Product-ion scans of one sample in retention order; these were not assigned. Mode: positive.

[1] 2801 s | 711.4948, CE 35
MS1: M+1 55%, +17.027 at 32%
strong (>25%): [599.4494]
weak (<25%): [693.4791]

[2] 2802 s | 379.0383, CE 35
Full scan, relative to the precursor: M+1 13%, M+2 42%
strong (>25%): [310.9571; 310.0404]

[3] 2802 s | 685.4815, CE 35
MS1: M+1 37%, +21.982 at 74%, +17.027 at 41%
strong (>25%): [666.5475; 636.4982; 626.6343; 587.6014; 573.6050; 430.1507]
weak (<25%): [669.8638; 668.3702; 667.3097; 656.0565; 653.1708; 642.2463; 605.7856; 586.1590; 580.5174; 524.1727; 484.1924; 473.0493; 429.3076; 408.2039; 349.3912; 347.0923; 317.3278]

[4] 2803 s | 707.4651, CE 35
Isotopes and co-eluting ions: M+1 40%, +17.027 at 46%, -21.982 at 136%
strong (>25%): [595.4196]
weak (<25%): [690.4868; 613.6441; 577.6100; 521.4854]

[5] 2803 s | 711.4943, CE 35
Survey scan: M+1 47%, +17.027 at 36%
strong (>25%): [599.5508]
weak (<25%): [694.4068; 693.5540; 613.2092]

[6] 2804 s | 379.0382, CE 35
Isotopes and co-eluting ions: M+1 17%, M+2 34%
strong (>25%): [310.9231; 309.9232]

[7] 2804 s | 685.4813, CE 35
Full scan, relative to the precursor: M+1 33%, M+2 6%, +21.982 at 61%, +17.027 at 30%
strong (>25%): [667.1172; 587.2266; 573.4839; 425.5146]
weak (<25%): [669.2397; 668.0566; 653.3463; 639.3935; 635.3322; 626.6561; 608.1972; 591.6417; 536.9491; 499.2606; 481.1992; 463.3389; 448.0565; 429.2504; 405.1486; 402.3920; 275.2563; 261.2588]

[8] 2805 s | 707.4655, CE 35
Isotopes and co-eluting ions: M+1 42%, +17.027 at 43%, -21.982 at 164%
strong (>25%): [595.4106]
weak (<25%): [613.3678; 573.3438]

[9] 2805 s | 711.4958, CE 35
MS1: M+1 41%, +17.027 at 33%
strong (>25%): [599.6093]
weak (<25%): [617.7094; 598.6658]

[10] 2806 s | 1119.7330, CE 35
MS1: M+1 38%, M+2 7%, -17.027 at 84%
strong (>25%): [1092.5193; 1091.4875; 1075.6887; 1009.7322; 1008.5914; 948.5829]
weak (<25%): [1076.6302; 1049.5964; 1047.5608; 1023.3818; 1005.7397; 989.4885; 980.7488; 963.8004; 962.6284; 920.5724; 910.6187; 894.7567; 880.3141; 877.4777; 782.2735; 779.5426; 769.6132; 764.6880; 722.5202; 695.9302; 677.5449; 668.2775; 655.3518; 646.5344; 602.8453; 587.7458; 522.2905]

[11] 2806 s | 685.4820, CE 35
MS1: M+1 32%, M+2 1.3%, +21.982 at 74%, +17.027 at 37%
strong (>25%): [669.8035; 667.2427; 666.4594; 573.3380; 472.9172; 317.3745]
weak (<25%): [653.2548; 627.5683; 625.0330; 606.4144; 605.5803; 598.3347; 596.5789; 587.5201; 465.4171; 462.3198; 447.1624; 430.2465; 417.4377; 399.2454; 286.9562]

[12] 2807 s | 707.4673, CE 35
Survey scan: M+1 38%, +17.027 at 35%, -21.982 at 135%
strong (>25%): [595.5169]
weak (<25%): [613.5913; 577.3812]

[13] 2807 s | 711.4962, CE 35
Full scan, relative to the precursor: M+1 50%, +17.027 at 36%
strong (>25%): [599.5819]
weak (<25%): [613.5883; 598.5889]

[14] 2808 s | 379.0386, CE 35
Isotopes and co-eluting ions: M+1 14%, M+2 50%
strong (>25%): [310.9608; 309.9822]

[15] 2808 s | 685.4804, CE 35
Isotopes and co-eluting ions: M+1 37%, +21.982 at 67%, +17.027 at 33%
strong (>25%): [668.1415; 573.5668; 428.7740]
weak (<25%): [668.7763; 657.0938; 653.2131; 632.6863; 626.6430; 605.1479; 593.5168; 591.0732; 587.7266; 528.2987; 523.3906; 499.9647; 495.3566; 445.2108; 442.3045; 436.3142; 413.1917; 406.0258; 402.9891; 341.9136; 238.0219]

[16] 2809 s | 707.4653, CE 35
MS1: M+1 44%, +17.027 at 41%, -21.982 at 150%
strong (>25%): [595.3966]

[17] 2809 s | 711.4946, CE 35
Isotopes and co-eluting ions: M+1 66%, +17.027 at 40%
strong (>25%): [599.5544]
weak (<25%): [693.3696; 692.3370; 613.3718; 598.7922; 500.1709]

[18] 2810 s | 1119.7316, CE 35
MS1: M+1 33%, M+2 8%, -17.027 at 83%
strong (>25%): [1091.7168; 1089.4700; 948.6809]
weak (<25%): [1102.3370; 1092.8521; 1091.1094; 1075.7736; 1058.8850; 1031.7620; 1009.7649; 1008.5293; 994.3228; 981.4647; 963.6416; 962.5342; 947.4454; 930.8986; 921.2993; 916.7018; 889.2455; 878.4448; 876.5465; 860.5057; 835.7560; 795.7311; 763.5105; 714.3265; 705.4851; 672.5894; 668.4456; 653.5715; 602.4870; 588.5845; 587.9415; 471.3927; 378.2672]

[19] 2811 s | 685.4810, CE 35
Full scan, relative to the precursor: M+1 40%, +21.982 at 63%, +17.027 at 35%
strong (>25%): [667.3198; 658.0809; 627.5104; 587.5578; 573.5030; 387.4783; 359.7324]
weak (<25%): [666.2541; 653.4111; 643.7800; 626.6396; 623.1088; 611.4648; 605.6224; 595.2545; 555.0676; 546.7027; 503.0149; 486.4155; 478.4153; 429.0366; 373.1235; 356.1182; 259.2829]

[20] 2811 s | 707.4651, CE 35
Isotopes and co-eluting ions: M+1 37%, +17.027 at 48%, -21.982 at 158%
strong (>25%): [595.5294]
weak (<25%): [573.5047]

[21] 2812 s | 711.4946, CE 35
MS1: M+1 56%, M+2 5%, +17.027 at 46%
strong (>25%): [599.5987; 598.9503]
weak (<25%): [622.3203; 613.4338; 543.6631; 500.8049; 447.1624; 373.4296; 343.3176; 333.1333; 280.9553]

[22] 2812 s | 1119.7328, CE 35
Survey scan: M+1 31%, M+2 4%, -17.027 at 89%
strong (>25%): [1101.5442; 1092.5558; 1091.6223; 1075.6823; 1008.5343; 962.6636; 958.6736; 877.5494; 488.1164]
weak (<25%): [1102.4346; 1089.4504; 1077.0422; 1074.9481; 1061.6365; 1023.4398; 1021.2097; 988.5752; 963.2694; 961.7308; 960.7087; 949.7117; 948.8096; 930.3368; 917.8771; 910.5891; 893.2421; 800.4092; 798.9150; 796.6443; 795.3773; 794.3629; 779.3048; 749.1090; 732.4692; 592.3462; 566.3484]

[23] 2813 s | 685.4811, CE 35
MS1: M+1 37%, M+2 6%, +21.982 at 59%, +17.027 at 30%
strong (>25%): [626.5052; 587.7482; 573.4487; 572.5445; 366.4113]
weak (<25%): [667.2572; 656.9849; 627.4418; 625.5970; 617.4481; 605.7422; 546.7696; 517.5578; 490.5637; 459.3055; 397.3174; 373.3279; 301.2555]

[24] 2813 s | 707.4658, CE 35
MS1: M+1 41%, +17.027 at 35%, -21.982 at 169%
strong (>25%): [595.4825]

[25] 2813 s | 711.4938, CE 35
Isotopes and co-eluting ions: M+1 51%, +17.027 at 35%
strong (>25%): [599.6514; 598.8829]
weak (<25%): [693.5729; 675.1164; 624.3266; 613.7480; 563.7396; 383.3512]

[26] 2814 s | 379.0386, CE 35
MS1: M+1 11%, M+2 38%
strong (>25%): [310.9717; 310.0210]

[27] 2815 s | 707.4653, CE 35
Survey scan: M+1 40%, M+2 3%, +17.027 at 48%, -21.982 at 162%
strong (>25%): [595.5316]
weak (<25%): [609.3899]

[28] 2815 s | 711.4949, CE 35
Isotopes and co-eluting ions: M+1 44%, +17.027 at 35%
strong (>25%): [599.5267]
weak (<25%): [693.5877; 598.5932; 595.4568]

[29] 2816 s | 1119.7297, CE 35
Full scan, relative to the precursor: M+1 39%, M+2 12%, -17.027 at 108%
strong (>25%): [1091.6560; 1008.6514; 962.6821]
weak (<25%): [1102.9725; 1092.8279; 1089.5104; 1076.1116; 1075.3297; 1061.7190; 1013.6733; 1009.3781; 1006.6689; 992.6594; 958.9631; 948.4894; 942.6534; 916.7242; 910.6512; 895.7959; 879.5857; 877.4565; 876.3915; 775.4724; 765.1559; 763.7244; 754.4315; 722.6097; 706.4403; 701.5240; 654.6285; 634.4967; 610.2445; 604.4841; 602.3746; 590.2690; 544.8932]

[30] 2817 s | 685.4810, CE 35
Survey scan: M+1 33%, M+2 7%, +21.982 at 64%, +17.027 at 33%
strong (>25%): [667.0956; 653.1760; 605.9692; 587.4073; 573.5370]
weak (<25%): [627.4996; 626.5876; 574.3389; 553.6683; 546.2725; 536.4583; 472.8682; 455.6560; 447.1285; 440.9027; 418.9206; 383.2823; 359.2007; 345.3336; 320.3563]

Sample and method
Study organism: Brassica oleracea var. capitata
Acquired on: LTQ-FT (Thermo Fisher Scientific)
Run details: tissue: leaf; organism: Brassica oleracea var. capitata; cultivar: Hatukoi
Project: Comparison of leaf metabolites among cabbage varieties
